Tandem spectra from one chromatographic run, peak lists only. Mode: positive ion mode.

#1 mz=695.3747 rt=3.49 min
181.036,"7"
277.175,"7"
317.154,"7"
357.200,"11"
359.220,"100"
360.223,"16"
361.221,"9"
442.081,"9"
543.156,"7"
605.908,"8"

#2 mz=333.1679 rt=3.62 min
105.070,"59"
147.082,"28"
175.106,"27"
207.106,"29"
259.162,"26"
280.035,"26"
313.185,"31"
315.195,"38"
331.143,"38"
331.187,"100"

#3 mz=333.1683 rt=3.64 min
119.091,"10"
137.099,"9"
182.129,"9"
183.127,"9"
211.149,"10"
286.900,"9"
297.182,"9"
297.225,"9"
315.209,"9"
331.189,"100"

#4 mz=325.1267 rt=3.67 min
121.101,"53"
171.104,"100"
175.140,"52"
245.138,"55"
260.930,"70"
267.210,"72"
277.102,"94"
285.279,"68"
305.214,"61"
323.151,"53"

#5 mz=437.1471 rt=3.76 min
121.106,"91"
149.136,"80"
209.073,"84"
211.144,"91"
273.194,"94"
310.045,"84"
355.080,"100"
362.165,"81"
371.097,"80"
434.233,"100"

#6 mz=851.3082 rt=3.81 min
304.947,"7"
372.889,"8"
417.242,"7"
437.193,"100"
438.195,"66"
438.239,"8"
439.198,"10"
453.177,"18"
649.854,"8"
725.417,"7"

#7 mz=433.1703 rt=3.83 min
119.084,"70"
120.088,"63"
184.942,"62"
214.162,"63"
226.946,"71"
232.142,"59"
244.139,"61"
281.137,"90"
354.181,"62"
415.213,"100"

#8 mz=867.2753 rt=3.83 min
288.923,"7"
376.889,"7"
437.190,"11"
453.169,"100"
454.174,"34"
455.167,"19"
456.167,"9"
463.208,"7"
748.605,"7"
773.829,"6"

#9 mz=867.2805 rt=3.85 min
437.194,"10"
453.166,"100"
454.168,"42"
455.101,"5"
455.166,"12"
456.143,"5"
574.952,"5"
612.889,"7"
759.957,"6"
787.765,"6"

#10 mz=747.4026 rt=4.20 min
226.953,"8"
325.213,"20"
334.220,"8"
383.233,"10"
385.234,"100"
386.236,"23"
387.238,"13"
426.213,"9"
500.215,"9"
699.766,"8"

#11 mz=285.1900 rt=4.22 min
119.085,"100"
173.134,"51"
187.116,"50"
203.146,"43"
211.147,"41"
229.159,"66"
243.175,"43"
243.208,"49"
257.227,"57"
267.210,"66"

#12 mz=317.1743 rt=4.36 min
109.102,"13"
165.134,"13"
187.113,"12"
193.083,"49"
241.000,"12"
299.188,"17"
300.294,"12"
301.181,"14"
315.187,"27"
315.225,"100"

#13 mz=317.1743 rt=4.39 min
131.088,"17"
133.088,"18"
193.085,"47"
277.217,"21"
279.229,"18"
308.922,"23"
315.107,"26"
315.191,"21"
315.226,"100"
315.664,"22"

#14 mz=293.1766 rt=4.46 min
115.963,"29"
140.107,"34"
158.969,"32"
160.134,"100"
161.136,"36"
179.073,"28"
211.150,"34"
217.164,"28"
260.220,"29"
276.172,"36"

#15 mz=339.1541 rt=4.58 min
110.105,"79"
161.141,"73"
195.008,"96"
209.088,"74"
265.172,"80"
270.088,"100"
292.177,"76"
301.219,"71"
311.116,"97"
337.238,"77"

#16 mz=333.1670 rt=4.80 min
205.120,"14"
245.148,"6"
246.159,"100"
247.164,"17"
278.151,"14"
295.099,"6"
313.178,"7"
331.164,"9"
331.198,"6"
333.165,"6"

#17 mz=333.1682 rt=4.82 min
152.081,"5"
165.087,"5"
205.119,"13"
209.120,"5"
245.149,"5"
246.160,"100"
247.162,"16"
278.145,"7"
279.150,"8"
313.175,"5"

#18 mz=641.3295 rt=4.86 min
207.098,"13"
217.082,"9"
246.159,"43"
315.207,"9"
329.167,"14"
331.191,"15"
333.202,"100"
334.208,"22"
355.184,"37"
356.186,"11"

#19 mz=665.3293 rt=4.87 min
159.038,"13"
187.070,"16"
227.103,"21"
228.114,"16"
229.077,"21"
268.136,"28"
327.151,"9"
355.186,"100"
356.191,"12"
663.390,"11"

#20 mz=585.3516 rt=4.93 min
119.083,"16"
121.101,"15"
131.085,"13"
145.099,"13"
146.105,"14"
195.124,"17"
257.191,"18"
275.199,"100"
276.210,"17"
567.405,"15"

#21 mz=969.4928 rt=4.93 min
229.078,"18"
279.126,"18"
291.127,"43"
309.139,"23"
331.157,"86"
332.162,"22"
349.168,"100"
350.171,"18"
355.186,"33"
367.181,"29"

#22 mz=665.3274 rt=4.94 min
217.082,"7"
227.103,"9"
228.111,"16"
229.081,"28"
297.141,"8"
309.142,"13"
337.174,"25"
355.185,"100"
356.189,"21"
357.178,"6"

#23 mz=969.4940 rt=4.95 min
229.074,"27"
269.106,"20"
291.128,"46"
309.137,"21"
331.157,"100"
349.168,"98"
350.171,"18"
355.184,"19"
367.179,"34"
623.359,"16"

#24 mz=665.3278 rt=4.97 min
217.080,"8"
229.080,"14"
229.121,"7"
257.115,"7"
309.143,"7"
337.173,"44"
338.175,"6"
355.185,"100"
356.190,"19"
357.200,"8"

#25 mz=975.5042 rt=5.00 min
217.080,"10"
229.080,"35"
257.112,"11"
337.175,"44"
338.180,"12"
349.169,"13"
355.187,"100"
356.188,"21"
665.399,"56"
666.400,"19"

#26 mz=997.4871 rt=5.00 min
229.081,"23"
269.109,"14"
292.136,"14"
309.144,"16"
337.177,"19"
355.184,"52"
377.169,"19"
687.381,"100"
688.386,"40"
689.388,"23"

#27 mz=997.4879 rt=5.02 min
229.082,"23"
292.144,"11"
337.174,"27"
355.184,"10"
377.171,"14"
379.176,"11"
687.384,"100"
688.382,"43"
689.399,"10"
690.385,"12"

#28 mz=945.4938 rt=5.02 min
211.063,"33"
251.097,"28"
269.107,"35"
309.135,"21"
325.167,"27"
331.157,"100"
349.169,"74"
367.181,"38"
503.266,"33"
543.297,"27"

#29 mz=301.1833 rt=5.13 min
105.073,"37"
117.071,"41"
131.084,"59"
145.101,"66"
157.101,"40"
165.091,"36"
171.118,"40"
201.163,"36"
283.205,"36"
299.202,"100"

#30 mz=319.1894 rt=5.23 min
133.105,"29"
143.085,"36"
147.082,"44"
161.098,"35"
188.155,"29"
193.082,"46"
281.189,"46"
299.202,"100"
317.122,"44"
317.211,"40"

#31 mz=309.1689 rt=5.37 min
95.008,"6"
119.030,"7"
167.066,"9"
177.185,"7"
179.067,"100"
180.073,"8"
208.105,"8"
232.151,"7"
252.200,"7"
275.198,"10"

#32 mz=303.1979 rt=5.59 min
117.070,"60"
133.101,"57"
183.115,"72"
201.173,"52"
257.191,"93"
258.193,"53"
267.210,"100"
283.165,"53"
301.124,"82"
301.214,"59"

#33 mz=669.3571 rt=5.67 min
206.128,"13"
227.100,"9"
228.108,"21"
229.115,"10"
245.112,"10"
247.128,"14"
335.221,"37"
336.221,"12"
357.200,"100"
358.207,"24"

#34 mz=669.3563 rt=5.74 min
217.081,"16"
229.082,"24"
257.115,"24"
269.111,"18"
339.189,"62"
340.194,"19"
357.200,"100"
358.202,"19"
359.218,"23"
667.398,"18"

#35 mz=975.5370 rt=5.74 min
251.094,"50"
269.104,"28"
333.174,"87"
351.183,"100"
357.205,"30"
369.194,"60"
463.238,"24"
545.316,"40"
645.401,"28"
669.426,"28"

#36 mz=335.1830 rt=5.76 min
175.110,"9"
195.098,"4"
207.100,"100"
208.102,"8"
219.134,"5"
247.130,"55"
248.133,"4"
277.215,"4"
317.208,"12"
318.215,"6"

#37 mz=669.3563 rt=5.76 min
207.095,"11"
229.080,"39"
257.115,"15"
273.148,"15"
335.216,"19"
339.186,"39"
357.201,"100"
358.208,"19"
359.220,"45"
369.191,"10"

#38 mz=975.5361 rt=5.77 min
211.065,"35"
229.077,"49"
241.072,"35"
251.094,"34"
269.106,"44"
333.172,"100"
351.184,"100"
352.191,"36"
369.194,"68"
505.279,"33"

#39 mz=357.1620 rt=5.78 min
145.021,"25"
193.083,"46"
217.081,"22"
229.082,"100"
230.085,"34"
295.230,"25"
339.193,"41"
340.197,"22"
351.179,"27"
355.257,"25"

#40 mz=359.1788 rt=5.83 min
189.087,"37"
229.081,"43"
230.127,"100"
231.130,"25"
233.114,"12"
271.129,"12"
271.218,"11"
273.137,"14"
288.918,"12"
357.204,"15"

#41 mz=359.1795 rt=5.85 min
135.079,"11"
137.100,"6"
150.065,"13"
189.088,"27"
229.117,"7"
230.128,"100"
231.131,"15"
271.130,"11"
272.132,"12"
301.220,"6"

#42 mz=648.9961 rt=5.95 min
209.045,"5"
226.076,"5"
226.960,"5"
292.137,"5"
335.222,"5"
430.023,"5"
437.009,"5"
544.647,"6"
647.071,"100"
647.159,"6"

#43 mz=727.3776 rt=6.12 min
133.983,"84"
204.933,"88"
270.167,"78"
281.160,"90"
347.154,"92"
361.190,"78"
385.192,"88"
435.222,"100"
552.820,"86"
686.074,"88"

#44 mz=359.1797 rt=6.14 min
215.142,"6"
231.100,"100"
232.102,"16"
233.109,"6"
245.117,"6"
301.216,"7"
318.236,"10"
319.248,"7"
341.208,"8"
359.176,"6"

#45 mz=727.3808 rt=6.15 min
131.087,"74"
240.102,"74"
329.240,"71"
330.230,"81"
338.081,"81"
378.906,"74"
434.857,"72"
528.838,"71"
558.289,"71"
622.466,"100"

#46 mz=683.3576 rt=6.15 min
116.990,"49"
209.958,"66"
239.058,"48"
265.973,"69"
288.917,"62"
291.236,"50"
345.231,"100"
369.069,"64"
501.196,"57"
553.325,"52"

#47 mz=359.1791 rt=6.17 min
167.068,"20"
179.069,"25"
215.140,"100"
231.100,"63"
283.203,"19"
300.233,"21"
301.144,"23"
301.219,"23"
318.243,"52"
341.205,"20"

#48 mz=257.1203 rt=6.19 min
121.106,"69"
126.098,"73"
129.092,"71"
196.149,"77"
196.763,"71"
213.125,"73"
214.190,"74"
214.927,"71"
238.148,"89"
239.098,"100"

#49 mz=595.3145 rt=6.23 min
119.085,"81"
184.110,"92"
209.091,"95"
302.226,"83"
317.123,"85"
329.161,"85"
341.209,"86"
399.183,"100"
402.985,"98"
543.380,"92"

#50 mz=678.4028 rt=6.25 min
105.943,"31"
113.979,"34"
133.088,"51"
178.121,"31"
271.094,"37"
320.224,"29"
337.235,"72"
361.234,"100"
362.233,"46"
469.168,"29"

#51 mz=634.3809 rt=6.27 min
121.065,"34"
124.090,"39"
158.964,"36"
177.129,"35"
275.162,"35"
423.302,"34"
449.178,"43"
617.417,"100"
618.426,"39"
618.936,"34"

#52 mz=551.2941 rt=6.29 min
155.073,"80"
183.101,"68"
218.086,"100"
263.867,"68"
287.150,"79"
313.218,"77"
316.201,"85"
354.211,"68"
421.289,"68"
467.260,"73"

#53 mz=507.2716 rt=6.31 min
177.089,"68"
184.104,"69"
209.111,"65"
243.118,"100"
270.154,"64"
325.104,"64"
346.801,"72"
352.681,"71"
421.217,"69"
453.348,"64"

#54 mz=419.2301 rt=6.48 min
129.056,"66"
135.997,"88"
165.019,"66"
173.097,"66"
207.097,"75"
208.119,"69"
248.089,"71"
293.135,"100"
358.219,"71"
363.170,"71"

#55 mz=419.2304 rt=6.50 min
181.006,"44"
249.254,"48"
265.191,"40"
299.206,"42"
312.986,"42"
321.209,"40"
337.240,"39"
367.145,"42"
367.225,"100"
373.959,"46"

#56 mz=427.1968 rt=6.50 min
121.023,"8"
148.001,"11"
225.164,"10"
288.920,"15"
307.205,"9"
359.216,"10"
367.225,"100"
368.227,"15"
369.213,"12"
381.199,"10"

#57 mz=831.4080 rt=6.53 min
243.209,"6"
267.209,"4"
307.206,"5"
327.231,"4"
367.224,"100"
368.226,"31"
369.231,"4"
427.246,"65"
428.251,"21"
429.250,"6"

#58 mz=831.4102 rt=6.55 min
267.211,"5"
307.204,"3"
367.225,"79"
368.227,"20"
369.231,"2"
427.247,"100"
428.250,"30"
429.254,"4"

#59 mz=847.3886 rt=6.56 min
267.207,"13"
288.921,"8"
327.234,"8"
383.196,"16"
427.243,"17"
441.227,"29"
442.228,"11"
443.220,"100"
444.224,"29"
445.218,"19"

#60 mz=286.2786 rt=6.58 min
105.070,"61"
119.086,"61"
145.101,"65"
157.100,"67"
159.122,"63"
187.111,"62"
199.137,"66"
214.151,"66"
268.225,"84"
284.329,"100"

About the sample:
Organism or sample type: Cyanobacteria
MS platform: maXis
Preparation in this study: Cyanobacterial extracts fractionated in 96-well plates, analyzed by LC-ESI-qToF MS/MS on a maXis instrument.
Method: LC-ESI-qToF MS/MS, maXis
Data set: Cyanobacteria
Accession: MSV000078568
